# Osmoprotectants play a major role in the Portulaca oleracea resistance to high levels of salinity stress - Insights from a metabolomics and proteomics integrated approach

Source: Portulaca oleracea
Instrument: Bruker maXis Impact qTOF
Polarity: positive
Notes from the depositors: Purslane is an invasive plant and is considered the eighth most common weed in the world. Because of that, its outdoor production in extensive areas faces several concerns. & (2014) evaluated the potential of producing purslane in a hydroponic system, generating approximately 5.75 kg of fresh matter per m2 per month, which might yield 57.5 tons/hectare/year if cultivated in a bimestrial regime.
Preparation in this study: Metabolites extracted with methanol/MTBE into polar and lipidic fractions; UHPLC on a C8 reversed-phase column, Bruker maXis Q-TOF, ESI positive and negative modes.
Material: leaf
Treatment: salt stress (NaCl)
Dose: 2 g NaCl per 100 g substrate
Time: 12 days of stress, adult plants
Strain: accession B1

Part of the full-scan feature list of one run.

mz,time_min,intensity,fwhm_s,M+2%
700.551,6.59,1.3e3,22,-
855.957,6.59,9.2e2,15,-
972.041,6.60,9.7e2,4,-
341.306,6.61,1.7e3,13,-
645.534,6.61,9.7e2,10,-
776.817,6.61,9.0e2,3,-
817.262,6.61,8.4e2,6,-
700.510,6.61,8.3e2,3,-
984.706,6.61,8.3e2,6,-
345.133,6.62,1.3e3,11,-
893.541,6.63,1.1e3,12,-
337.274,6.64,1.4e3,13,-
431.242,6.64,1.0e3,4,-
525.492,6.64,1.3e3,12,-
954.685,6.66,1.0e3,17,-
780.558,6.67,1.3e3,8,-
854.663,6.67,1.1e3,18,-
971.707,6.67,9.2e2,18,-
359.317,6.67,8.4e2,4,-
300.896,6.68,1.1e3,27,-
800.617,6.69,1.5e3,6,-
1042.245,6.69,1.1e3,7,-
681.494,6.69,1.2e3,34,-
984.203,6.70,1.1e3,6,-
1029.748,6.70,1.0e3,27,-
719.855,6.70,1.0e3,9,-
733.286,6.70,8.6e2,3,-
838.598,6.71,1.2e3,80,-
764.609,6.71,8.9e2,3,-
411.398,6.72,1.1e3,11,-
306.894,6.72,8.5e2,28,-
449.374,6.73,1.9e3,8,-
1070.771,6.73,1.0e3,17,-
926.163,6.73,9.2e2,20,-
438.380,6.74,1.2e3,25,-
409.382,6.74,1.1e3,17,-
894.315,6.74,1.1e3,18,-
315.156,6.74,1.0e3,2,-
430.891,6.74,8.9e2,7,-
444.421,6.74,1.4e3,13,-
855.667,6.74,9.9e2,7,-
844.669,6.74,9.6e2,16,-
549.407,6.75,9.3e2,35,-
465.350,6.76,1.3e3,13,-
933.010,6.77,1.0e3,28,-
897.143,6.77,8.7e2,12,-
473.829,6.77,8.4e2,13,-
509.850,6.78,1.2e3,14,-
913.996,6.78,8.2e2,7,-
786.601,6.79,8.0e2,11,-
751.538,6.79,1.3e3,4,-
359.318,6.79,9.3e2,4,-
816.595,6.80,1.1e3,8,-
700.513,6.80,1.1e3,3,-
1030.076,6.81,9.5e2,5,-
836.274,6.81,9.2e2,39,-
664.465,6.82,1.1e3,17,-
683.572,6.83,8.8e2,8,-
778.567,6.83,8.2e2,5,-
954.683,6.84,1.2e3,5,-
984.206,6.84,8.3e2,21,-
817.262,6.85,8.8e2,25,-
700.554,6.85,8.2e2,7,-
839.100,6.86,8.6e2,8,-
751.534,6.88,9.2e2,2,-
433.331,6.89,9.0e2,3,-
377.327,6.89,8.2e2,6,-
1013.733,6.89,8.2e2,4,-
896.641,6.89,1.2e3,69,-
1041.747,6.89,9.2e2,10,-
1052.729,6.89,8.2e2,4,-
855.622,6.90,1.3e3,41,-
678.618,6.90,1.1e3,14,-
809.579,6.90,9.8e2,27,-
855.956,6.90,8.8e2,17,-
781.059,6.91,1.1e3,22,-
952.358,6.91,8.3e2,7,-
786.599,6.92,1.2e3,11,-
739.538,6.92,1.0e3,32,-
1051.725,6.93,8.4e2,11,-
297.878,6.94,1.0e3,37,-
495.832,6.96,1.2e3,11,-
1035.748,6.97,1.0e3,9,-
874.641,6.97,9.1e2,25,-
552.516,6.98,1.2e3,5,-
489.806,6.98,1.1e3,22,-
878.816,6.98,9.0e2,41,-
300.896,6.98,9.0e2,19,-
778.232,6.99,1.0e3,39,-
983.705,6.99,9.1e2,15,-
797.245,6.99,9.0e2,17,-
438.380,6.99,8.8e2,24,-
661.814,6.99,9.6e2,4,-
330.174,6.99,8.1e2,2,-
315.157,7.00,1.1e3,9,-
700.509,7.00,8.3e2,29,-
378.901,7.01,1.0e3,36,-
360.324,7.01,9.4e2,17,-
868.122,7.01,9.3e2,19,-
780.557,7.02,1.3e3,29,-
